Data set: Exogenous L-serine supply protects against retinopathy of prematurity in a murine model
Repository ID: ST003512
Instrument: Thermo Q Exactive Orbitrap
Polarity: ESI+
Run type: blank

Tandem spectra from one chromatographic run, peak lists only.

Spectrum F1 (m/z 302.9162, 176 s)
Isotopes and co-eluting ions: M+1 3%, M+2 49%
peaks <- data.frame(x = c(56.0502, 61.8935, 69.8943, 71.9908, 72.9987, 88.0220, 133.9995, 201.9411, 212.9750),
  intensity = c(5, 3, 2, 2, 11, 100, 2, 9, 10))

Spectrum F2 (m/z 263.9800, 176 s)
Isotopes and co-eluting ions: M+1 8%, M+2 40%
peaks <- data.frame(x = c(56.0503, 57.9457, 59.0514, 60.9681, 62.9297, 69.0705, 84.0812, 106.9015, 128.0524, 148.8553, 164.0123, 189.9749, 209.8965, 222.9541, 240.9647, 263.9810),
  intensity = c(3, 3, 3, 3, 5, 11, 5, 4, 9, 3, 23, 17, 3, 4, 100, 21))

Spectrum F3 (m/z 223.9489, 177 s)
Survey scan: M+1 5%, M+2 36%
peaks <- data.frame(x = c(69.0113, 69.8951, 72.9985, 88.0220, 102.8563, 149.9435, 182.9231, 187.1599, 200.9334, 213.9525, 214.9476, 223.9492),
  intensity = c(3, 4, 4, 70, 3, 4, 5, 3, 100, 10, 3, 11))

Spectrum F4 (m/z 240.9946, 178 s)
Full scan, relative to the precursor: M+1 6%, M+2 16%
peaks <- data.frame(x = c(54.0321, 56.9857, 59.0511, 64.0905, 72.9987, 88.0221, 88.9703, 119.9939),
  intensity = c(15, 14, 15, 17, 15, 100, 17, 30))

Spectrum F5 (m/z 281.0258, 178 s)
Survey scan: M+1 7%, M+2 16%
peaks <- data.frame(x = c(58.9263, 69.8970, 74.8761, 85.0734, 128.0528, 211.0369, 211.0574, 216.1441, 249.9429),
  intensity = c(16, 11, 10, 10, 25, 11, 100, 9, 9))

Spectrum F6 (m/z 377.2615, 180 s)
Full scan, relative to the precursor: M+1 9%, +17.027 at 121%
peaks <- data.frame(x = c(58.0666, 59.0510, 69.8954, 211.9490, 211.9741, 214.0914, 377.2617),
  intensity = c(27, 27, 28, 54, 100, 22, 79))

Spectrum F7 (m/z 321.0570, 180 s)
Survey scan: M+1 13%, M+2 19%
peaks <- data.frame(x = c(54.0323, 55.9742, 65.0900, 69.8972, 133.9984, 163.1760, 215.8175, 215.8387),
  intensity = c(40, 35, 56, 43, 54, 39, 100, 57))

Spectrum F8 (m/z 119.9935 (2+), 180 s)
peaks <- data.frame(x = c(56.0502, 61.0991, 61.2287, 62.2253, 62.4305, 62.6369, 69.8937, 76.0221, 78.3568, 81.5190, 84.6931, 85.0739, 87.4920, 88.0220, 88.4609, 96.9956, 119.9937, 133.9980),
  intensity = c(9, 12, 11, 12, 6, 7, 10, 99, 10, 7, 10, 7, 9, 57, 11, 9, 100, 10))

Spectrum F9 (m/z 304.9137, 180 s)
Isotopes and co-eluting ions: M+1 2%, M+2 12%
peaks <- data.frame(x = c(56.0501, 57.9449, 58.9259, 69.8956, 72.9986, 88.0220, 90.0175, 91.9682, 134.0046, 203.9390, 212.1985, 212.2235, 250.9570, 304.9147),
  intensity = c(4, 2, 2, 2, 11, 100, 6, 2, 2, 7, 12, 3, 2, 50))

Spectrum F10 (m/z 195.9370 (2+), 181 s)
peaks <- data.frame(x = c(57.8239, 60.3172, 62.2243, 62.7072, 62.7296, 63.3927, 63.8107, 64.0900, 67.1585, 78.3572, 81.1154, 83.8656, 86.8216, 88.4608, 119.9935, 157.2606, 211.7319, 214.8817),
  intensity = c(33, 27, 28, 26, 34, 23, 32, 29, 25, 49, 29, 22, 25, 32, 100, 23, 23, 79))

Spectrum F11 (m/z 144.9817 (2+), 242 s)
peaks <- data.frame(x = c(58.3088, 59.0520, 61.1651, 61.6275, 62.2222, 62.9097, 62.9297, 62.9786, 64.8020, 67.9214, 69.8935, 78.3574, 84.6932, 88.4573, 93.1495, 115.5389, 121.9663, 157.2572),
  intensity = c(10, 9, 11, 10, 11, 9, 100, 9, 10, 11, 16, 13, 15, 12, 10, 12, 100, 9))

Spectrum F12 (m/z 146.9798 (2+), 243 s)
peaks <- data.frame(x = c(59.3020, 60.5770, 61.0332, 61.8932, 62.1615, 62.2226, 64.6582, 64.9279, 69.0339, 69.8697, 69.8938, 78.3593, 84.6914, 88.4616, 100.6511, 123.9642, 133.9962, 157.2622),
  intensity = c(27, 22, 20, 21, 19, 20, 26, 100, 47, 20, 29, 32, 32, 23, 19, 79, 26, 20))

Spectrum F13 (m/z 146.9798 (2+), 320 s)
peaks <- data.frame(x = c(56.1676, 61.6267, 61.8926, 62.1633, 62.2228, 62.7303, 64.9279, 65.9658, 69.0342, 69.8934, 78.3264, 78.3575, 84.6898, 88.4575, 115.5407, 123.9644, 133.9978, 165.0220),
  intensity = c(21, 22, 19, 29, 26, 22, 93, 24, 61, 26, 21, 23, 22, 25, 22, 100, 23, 22))

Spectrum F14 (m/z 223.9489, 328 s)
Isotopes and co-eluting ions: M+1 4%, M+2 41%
peaks <- data.frame(x = c(57.9442, 62.9794, 69.0107, 69.8972, 72.9984, 75.9576, 88.0220, 133.9993, 192.0495, 200.9335, 212.2511, 215.0766, 223.9502),
  intensity = c(6, 5, 7, 5, 8, 4, 67, 4, 4, 100, 26, 4, 5))

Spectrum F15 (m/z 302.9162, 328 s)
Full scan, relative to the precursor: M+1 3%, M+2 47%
peaks <- data.frame(x = c(59.9352, 60.9679, 69.8967, 72.9988, 88.0220, 95.0182, 133.0509, 133.9978, 201.9407, 212.2275, 238.9944),
  intensity = c(7, 9, 9, 7, 100, 6, 7, 8, 8, 40, 6))

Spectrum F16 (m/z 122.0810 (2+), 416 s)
peaks <- data.frame(x = c(56.0503, 57.8228, 59.3009, 60.7082, 61.7606, 62.1005, 62.1607, 62.2210, 62.2963, 63.2546, 63.6707, 64.0235, 78.3594, 84.6872, 84.6924, 88.4596, 122.0815, 133.9985),
  intensity = c(100, 58, 55, 57, 55, 51, 51, 80, 54, 49, 52, 47, 76, 56, 49, 48, 54, 69))

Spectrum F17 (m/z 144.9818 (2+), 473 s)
peaks <- data.frame(x = c(58.4310, 58.9274, 59.1758, 61.4929, 62.2206, 62.9297, 62.9780, 69.8950, 76.5025, 78.3584, 84.6895, 88.4633, 100.6491, 106.3521, 115.4845, 121.9664, 125.0950, 134.0028),
  intensity = c(9, 8, 14, 12, 14, 100, 9, 12, 10, 11, 12, 11, 15, 9, 10, 91, 8, 13))

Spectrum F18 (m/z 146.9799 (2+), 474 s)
peaks <- data.frame(x = c(58.0664, 59.1769, 60.9674, 61.8930, 62.1617, 62.2213, 63.3899, 63.3934, 64.6597, 64.9278, 69.0341, 69.8952, 78.3601, 84.6898, 88.4623, 100.6505, 123.9644, 149.4252),
  intensity = c(15, 20, 15, 18, 17, 26, 15, 24, 15, 81, 56, 23, 22, 21, 22, 19, 100, 17))

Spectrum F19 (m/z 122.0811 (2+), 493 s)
peaks <- data.frame(x = c(56.0502, 57.0342, 58.3110, 59.6796, 59.9336, 60.7056, 61.2305, 61.6263, 62.2206, 62.7083, 63.5309, 78.3602, 80.0169, 84.6873, 88.4003, 88.4602, 100.6473, 104.0711),
  intensity = c(100, 56, 52, 43, 48, 40, 37, 39, 45, 38, 40, 59, 37, 65, 42, 60, 40, 62))

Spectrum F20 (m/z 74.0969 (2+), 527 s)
peaks <- data.frame(x = c(57.0455, 58.3105, 58.9896, 59.5532, 59.6805, 60.1897, 60.9675, 62.0966, 62.2218, 62.2959, 69.8924, 74.0970, 78.3278, 78.3607, 84.6898, 86.8518, 88.4618, 93.6683),
  intensity = c(8, 9, 11, 9, 7, 10, 9, 13, 9, 7, 9, 100, 8, 13, 13, 8, 10, 8))

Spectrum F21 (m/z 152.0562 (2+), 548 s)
peaks <- data.frame(x = c(60.7065, 60.8383, 62.5666, 62.7094, 62.9791, 67.9222, 69.8919, 69.8959, 78.3586, 82.9537, 84.7970, 88.4625, 94.6924, 100.6481, 115.5441, 133.9999, 152.0565, 157.2578),
  intensity = c(10, 10, 10, 10, 9, 10, 11, 13, 19, 10, 19, 12, 9, 13, 10, 12, 100, 11))

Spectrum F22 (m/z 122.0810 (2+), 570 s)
peaks <- data.frame(x = c(56.0501, 57.0342, 60.1881, 60.1912, 62.2174, 62.2205, 62.5691, 62.7311, 62.9782, 64.0930, 78.3582, 78.7573, 83.3714, 84.6879, 88.4606, 104.0705, 122.0812, 133.9990),
  intensity = c(100, 44, 54, 47, 45, 46, 72, 47, 55, 50, 65, 46, 53, 66, 46, 55, 49, 52))

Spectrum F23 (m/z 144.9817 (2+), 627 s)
peaks <- data.frame(x = c(50.8764, 61.0990, 62.0971, 62.2188, 62.9297, 63.2538, 63.5320, 65.5261, 69.8678, 69.8951, 72.8612, 78.3587, 82.5407, 84.6829, 88.3994, 88.4588, 115.5402, 121.9664),
  intensity = c(8, 12, 11, 9, 100, 11, 11, 12, 12, 12, 9, 16, 12, 14, 10, 11, 12, 88))

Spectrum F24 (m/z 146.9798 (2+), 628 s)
peaks <- data.frame(x = c(56.4009, 60.7066, 61.2949, 62.2181, 62.5698, 63.2532, 64.9279, 69.0340, 69.8694, 78.3573, 84.6846, 88.4589, 100.6468, 123.9647, 133.9979, 145.4181, 157.2634, 165.0213),
  intensity = c(17, 21, 21, 16, 20, 22, 100, 39, 22, 26, 30, 19, 28, 86, 22, 16, 23, 20))

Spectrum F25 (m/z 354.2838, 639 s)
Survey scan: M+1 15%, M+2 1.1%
peaks <- data.frame(x = c(64.0923, 69.8928, 85.0721, 101.8541, 107.0144, 108.0769, 170.0791, 182.0068, 207.1195, 282.9313, 302.9742),
  intensity = c(92, 100, 61, 82, 72, 64, 65, 67, 70, 84, 89))

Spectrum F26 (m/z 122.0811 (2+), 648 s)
peaks <- data.frame(x = c(56.0503, 56.3999, 57.0343, 58.5568, 60.4474, 61.2291, 61.4953, 62.1626, 62.2175, 62.6354, 69.8937, 69.8976, 75.0761, 78.3619, 84.6862, 88.4621, 104.0711, 134.0013),
  intensity = c(77, 34, 39, 26, 30, 34, 30, 39, 38, 27, 36, 28, 100, 47, 45, 36, 28, 27))

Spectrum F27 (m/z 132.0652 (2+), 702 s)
peaks <- data.frame(x = c(58.0661, 58.8046, 59.3016, 60.5760, 62.2198, 62.7306, 63.2540, 67.6162, 68.0501, 69.8686, 78.3272, 78.3576, 84.6870, 86.0606, 106.1311, 115.5392, 132.0658, 133.9972),
  intensity = c(11, 8, 11, 9, 10, 13, 9, 8, 62, 8, 12, 12, 17, 100, 8, 12, 20, 8))

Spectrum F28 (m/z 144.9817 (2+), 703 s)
peaks <- data.frame(x = c(58.4317, 60.4454, 61.0980, 61.2295, 61.4933, 61.7591, 61.8932, 62.2169, 62.2991, 62.8410, 62.9297, 69.8939, 84.6847, 88.4593, 93.8957, 100.6500, 115.5374, 121.9664),
  intensity = c(8, 9, 12, 11, 10, 8, 8, 17, 9, 10, 100, 10, 12, 11, 10, 12, 12, 85))

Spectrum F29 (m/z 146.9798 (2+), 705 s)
peaks <- data.frame(x = c(60.6415, 61.2307, 62.2191, 62.7731, 63.2521, 64.9277, 69.0339, 69.8664, 69.8933, 78.3539, 78.3582, 84.6838, 88.4603, 91.9897, 100.6484, 116.4764, 123.9644, 133.9998),
  intensity = c(21, 46, 28, 24, 22, 85, 51, 21, 30, 19, 36, 33, 25, 21, 22, 19, 100, 22))

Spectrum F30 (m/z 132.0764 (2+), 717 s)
peaks <- data.frame(x = c(58.4323, 59.0512, 60.4468, 62.2163, 62.9782, 64.0910, 66.5581, 78.3577, 78.3622, 84.6844, 85.5274, 87.0557, 88.4584, 88.8559, 90.0555, 100.6517, 132.0766, 134.0013),
  intensity = c(3, 4, 3, 4, 4, 4, 4, 4, 3, 5, 3, 6, 3, 3, 100, 5, 39, 4))

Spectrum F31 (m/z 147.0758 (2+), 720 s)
peaks <- data.frame(x = c(60.9665, 62.2148, 62.2976, 62.3644, 63.5318, 64.9280, 69.0342, 69.8940, 78.3571, 84.0450, 84.6819, 88.4610, 100.6463, 115.5418, 121.9421, 123.9644, 130.0504, 133.9963),
  intensity = c(17, 17, 19, 21, 21, 55, 39, 26, 19, 100, 21, 22, 18, 23, 17, 41, 35, 18))

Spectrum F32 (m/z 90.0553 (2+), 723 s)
peaks <- data.frame(x = c(50.1123, 55.1764, 58.8041, 59.3003, 60.0619, 60.5764, 60.6418, 62.1611, 62.1643, 63.2541, 65.6485, 66.3349, 69.8963, 78.3593, 84.6843, 88.4631, 90.0552, 100.6485),
  intensity = c(59, 56, 60, 57, 67, 68, 60, 71, 62, 73, 65, 61, 100, 81, 59, 64, 68, 72))

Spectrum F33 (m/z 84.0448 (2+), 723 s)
peaks <- data.frame(x = c(56.0501, 59.6795, 61.4944, 62.2168, 62.5681, 62.7308, 69.8928, 73.6602, 78.3553, 84.0449, 88.4581, 100.6429),
  intensity = c(91, 5, 5, 7, 7, 5, 6, 5, 5, 100, 7, 5))

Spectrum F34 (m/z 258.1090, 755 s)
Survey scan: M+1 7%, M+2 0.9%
peaks <- data.frame(x = c(60.0813, 61.8926, 69.0783, 69.8965, 71.0735, 86.0968, 89.0889, 98.9844, 104.1072, 121.9448, 124.9996, 184.0740, 213.0813, 224.0284, 258.1103),
  intensity = c(11, 5, 4, 4, 6, 12, 5, 6, 100, 5, 14, 5, 23, 4, 25))

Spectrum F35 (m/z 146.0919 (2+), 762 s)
peaks <- data.frame(x = c(60.0562, 61.4951, 62.2177, 62.9794, 66.5577, 69.0339, 69.8945, 70.1934, 78.3592, 86.0605, 87.0447, 88.4600, 96.9707, 104.0705, 128.0811, 138.2055, 146.0923, 157.1696),
  intensity = c(49, 17, 12, 13, 22, 20, 15, 14, 24, 77, 100, 15, 13, 17, 13, 15, 81, 14))

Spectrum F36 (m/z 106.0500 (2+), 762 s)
peaks <- data.frame(x = c(56.8681, 59.3009, 59.7436, 60.0046, 60.0451, 61.0986, 61.6259, 62.2165, 64.9279, 66.7076, 69.8942, 78.3276, 78.3586, 84.6847, 88.4595, 91.6855, 93.6488, 100.6469),
  intensity = c(8, 11, 9, 8, 100, 11, 11, 14, 23, 8, 11, 9, 16, 12, 16, 9, 10, 10))

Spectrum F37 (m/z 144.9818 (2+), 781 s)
peaks <- data.frame(x = c(57.5840, 58.5546, 59.8057, 61.4945, 62.0916, 62.2160, 62.5697, 62.8416, 62.9297, 63.3933, 63.8119, 65.0907, 69.8926, 78.3561, 84.6817, 84.6869, 88.4555, 121.9663),
  intensity = c(11, 12, 13, 11, 12, 13, 12, 12, 100, 11, 12, 12, 23, 15, 18, 16, 13, 84))

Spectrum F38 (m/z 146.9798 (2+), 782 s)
peaks <- data.frame(x = c(59.6792, 60.9677, 61.2296, 62.2982, 62.4309, 64.9278, 67.7683, 68.8534, 69.0340, 76.3442, 76.5041, 78.3597, 84.6849, 88.4605, 93.6468, 115.5373, 123.9644, 165.0224),
  intensity = c(25, 28, 32, 32, 26, 100, 25, 26, 67, 30, 27, 30, 36, 40, 24, 25, 69, 24))

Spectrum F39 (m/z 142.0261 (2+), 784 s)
peaks <- data.frame(x = c(56.2001, 59.8055, 62.2165, 62.2195, 62.7043, 63.7414, 63.9495, 64.0915, 64.3744, 78.3306, 78.3598, 80.3173, 80.5177, 84.6862, 88.4603, 89.7852, 100.6466, 134.0014),
  intensity = c(56, 53, 65, 68, 70, 53, 65, 69, 55, 61, 74, 61, 60, 86, 100, 63, 55, 81))

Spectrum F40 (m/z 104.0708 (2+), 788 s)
peaks <- data.frame(x = c(58.3094, 60.7067, 61.6259, 62.0931, 62.1620, 62.2159, 62.9298, 66.4086, 69.0341, 69.8934, 78.3567, 81.9261, 86.0606, 87.0445, 88.4608, 94.3993, 100.6463, 104.0715),
  intensity = c(6, 5, 8, 4, 8, 7, 12, 4, 54, 8, 7, 4, 27, 100, 5, 4, 5, 5))

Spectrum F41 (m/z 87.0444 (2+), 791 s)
peaks <- data.frame(x = c(56.6506, 57.5823, 60.5771, 60.8359, 61.7768, 62.0946, 62.2159, 62.2988, 62.4316, 63.1151, 64.0918, 69.0341, 69.8934, 70.0375, 78.3602, 84.6800, 87.0446, 100.6489),
  intensity = c(4, 4, 4, 4, 4, 4, 6, 4, 5, 4, 4, 4, 5, 17, 6, 5, 100, 5))

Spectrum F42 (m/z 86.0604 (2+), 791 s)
peaks <- data.frame(x = c(68.0501, 69.0341, 86.0605),
  intensity = c(7, 100, 29))

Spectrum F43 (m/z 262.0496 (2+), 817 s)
peaks <- data.frame(x = c(56.0502, 60.0815, 61.6936, 62.2154, 63.2535, 69.8915, 71.0736, 78.3549, 86.0969, 88.4544, 133.9926, 176.9616, 184.9664, 202.9765, 212.9809, 213.0052, 244.0398, 262.0499),
  intensity = c(6, 16, 6, 8, 9, 6, 24, 9, 48, 7, 11, 48, 6, 56, 24, 11, 16, 100))

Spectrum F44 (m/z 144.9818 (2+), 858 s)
peaks <- data.frame(x = c(59.8079, 60.8362, 60.9680, 61.6257, 62.2158, 62.7309, 62.9297, 64.5163, 69.8668, 78.3604, 84.6827, 88.4601, 94.4371, 100.6449, 115.5413, 121.9662, 133.9967, 140.5612),
  intensity = c(12, 18, 17, 13, 14, 14, 92, 14, 13, 20, 24, 18, 12, 13, 13, 100, 14, 12))

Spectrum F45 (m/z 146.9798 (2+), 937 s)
peaks <- data.frame(x = c(60.3167, 60.4462, 61.6271, 62.1630, 62.2148, 62.3650, 64.9279, 66.5327, 69.0343, 70.1171, 70.4527, 78.3600, 84.2295, 84.5158, 84.6786, 88.4624, 123.9643, 133.9975),
  intensity = c(21, 27, 35, 22, 29, 21, 100, 21, 58, 25, 22, 47, 21, 23, 27, 27, 66, 38))

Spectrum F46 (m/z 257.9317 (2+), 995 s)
peaks <- data.frame(x = c(54.0330, 60.3184, 62.1625, 62.2118, 62.4330, 62.7031, 64.0926, 66.2595, 78.3254, 78.3548, 78.3854, 84.6788, 88.4585, 100.6441, 111.7019, 133.9951, 157.2545, 213.0689),
  intensity = c(30, 25, 23, 24, 28, 21, 33, 21, 25, 24, 20, 44, 25, 26, 22, 28, 28, 100))

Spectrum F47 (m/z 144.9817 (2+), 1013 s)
peaks <- data.frame(x = c(58.3102, 60.1906, 60.8370, 61.6269, 62.1614, 62.7067, 62.9297, 66.4094, 69.8687, 78.3260, 78.3583, 84.6782, 88.4573, 108.9724, 115.5436, 121.9664, 133.9985, 157.2564),
  intensity = c(11, 12, 20, 16, 13, 11, 100, 12, 12, 11, 14, 17, 15, 12, 11, 79, 16, 12))

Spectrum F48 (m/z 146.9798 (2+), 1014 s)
peaks <- data.frame(x = c(51.3512, 59.3020, 62.2140, 63.2560, 64.9279, 69.0341, 69.8958, 71.7828, 78.3316, 78.3624, 79.9237, 88.4602, 93.1504, 97.0959, 123.9644, 131.7386, 132.7604, 134.0017),
  intensity = c(26, 33, 37, 30, 100, 50, 25, 25, 26, 49, 25, 41, 25, 24, 66, 24, 25, 30))

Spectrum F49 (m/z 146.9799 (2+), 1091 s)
peaks <- data.frame(x = c(53.6475, 59.0508, 60.0615, 61.4942, 61.7605, 62.0888, 62.2104, 62.2135, 64.9279, 69.0341, 69.8925, 74.8729, 78.3560, 82.9544, 84.6768, 88.4559, 123.9646, 133.9941),
  intensity = c(25, 28, 37, 30, 26, 26, 39, 27, 78, 71, 47, 29, 41, 32, 34, 26, 100, 32))

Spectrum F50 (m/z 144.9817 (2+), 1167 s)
peaks <- data.frame(x = c(59.4249, 60.3189, 60.4481, 60.5765, 61.2289, 62.2088, 62.7059, 62.9297, 69.8918, 78.3569, 84.6770, 88.4588, 90.7280, 100.6408, 100.6473, 107.4627, 121.9662, 159.6445),
  intensity = c(11, 14, 13, 19, 16, 15, 13, 100, 17, 22, 13, 14, 12, 11, 12, 12, 92, 12))

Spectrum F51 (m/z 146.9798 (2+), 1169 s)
peaks <- data.frame(x = c(57.8232, 59.3010, 61.8931, 62.2089, 63.6698, 64.9278, 64.9474, 69.0343, 69.8928, 76.8722, 78.3571, 84.6737, 102.1564, 107.4609, 115.5422, 123.9641, 138.9571, 157.2640),
  intensity = c(23, 24, 22, 24, 23, 73, 27, 51, 24, 24, 33, 31, 24, 22, 26, 100, 23, 36))

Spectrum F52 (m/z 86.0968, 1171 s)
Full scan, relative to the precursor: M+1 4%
peaks <- data.frame(x = c(59.9351, 69.0705, 69.8920, 86.0969),
  intensity = c(4, 11, 4, 100))

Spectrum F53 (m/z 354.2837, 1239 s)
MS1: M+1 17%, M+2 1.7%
peaks <- data.frame(x = c(52.0173, 64.0920, 69.8929, 101.0311, 117.8935, 133.9981, 187.1500, 286.9533, 302.9382),
  intensity = c(66, 99, 66, 64, 63, 100, 74, 66, 88))

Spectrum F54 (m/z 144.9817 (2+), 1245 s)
peaks <- data.frame(x = c(51.2019, 56.3996, 57.8241, 61.3621, 62.2125, 62.7312, 62.9298, 62.9797, 63.8113, 69.8925, 78.3589, 84.6773, 88.4625, 102.3249, 115.5413, 121.9661, 150.6010, 157.2640),
  intensity = c(16, 15, 17, 22, 18, 13, 93, 13, 14, 15, 24, 28, 19, 13, 17, 100, 14, 13))

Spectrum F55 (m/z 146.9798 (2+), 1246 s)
peaks <- data.frame(x = c(59.3015, 61.2286, 61.4930, 61.6271, 62.2098, 64.6600, 64.9278, 69.0340, 69.8936, 69.9435, 78.3538, 84.6778, 88.4589, 89.3210, 100.6465, 115.5368, 123.9642, 133.9952),
  intensity = c(25, 31, 25, 28, 35, 32, 75, 63, 32, 26, 25, 26, 25, 26, 26, 38, 100, 30))

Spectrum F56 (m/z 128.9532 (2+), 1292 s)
peaks <- data.frame(x = c(56.4008, 57.9450, 58.6782, 61.0984, 61.2311, 61.4286, 62.2096, 62.2972, 62.9824, 64.0924, 69.8916, 78.3578, 84.6770, 88.4554, 88.5147, 100.6448, 128.9534, 133.9899),
  intensity = c(35, 25, 25, 28, 23, 27, 35, 35, 77, 27, 27, 41, 46, 34, 24, 31, 100, 26))

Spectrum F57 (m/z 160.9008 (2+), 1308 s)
peaks <- data.frame(x = c(61.0985, 61.3619, 62.0878, 62.2112, 62.5665, 63.1152, 64.8045, 67.1582, 78.3265, 78.3560, 84.6742, 88.4561, 100.6434, 103.0120, 115.5412, 119.3315, 157.2627, 160.9007),
  intensity = c(33, 44, 42, 37, 28, 30, 28, 30, 38, 41, 36, 43, 30, 30, 27, 26, 29, 100))

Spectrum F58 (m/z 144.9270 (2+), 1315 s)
peaks <- data.frame(x = c(57.5824, 59.9351, 60.1906, 61.7605, 62.2104, 62.9298, 69.8942, 75.7330, 78.3578, 84.6723, 84.6770, 88.4571, 91.6862, 104.4659, 115.5373, 121.9658, 144.9270, 157.4157),
  intensity = c(13, 12, 11, 12, 22, 100, 14, 10, 20, 11, 14, 19, 13, 12, 14, 69, 17, 12))

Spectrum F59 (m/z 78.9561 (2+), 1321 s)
peaks <- data.frame(x = c(55.9380, 57.8239, 58.6777, 59.4276, 60.3832, 60.4461, 61.7596, 62.0900, 62.2094, 63.1141, 65.2360, 69.0109, 69.8656, 69.8933, 78.9564, 83.4808, 84.6722, 88.4575),
  intensity = c(64, 73, 62, 85, 72, 96, 59, 64, 100, 66, 60, 72, 62, 95, 71, 60, 64, 78))

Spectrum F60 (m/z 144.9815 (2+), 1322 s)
peaks <- data.frame(x = c(59.9971, 61.6270, 62.0881, 62.9297, 63.2547, 63.3921, 64.5172, 67.0393, 69.8909, 78.3582, 80.9152, 81.3167, 83.7912, 84.6751, 88.4577, 121.9663, 129.2641, 133.9929),
  intensity = c(13, 18, 15, 100, 13, 14, 16, 13, 14, 25, 14, 15, 16, 27, 18, 82, 15, 18))
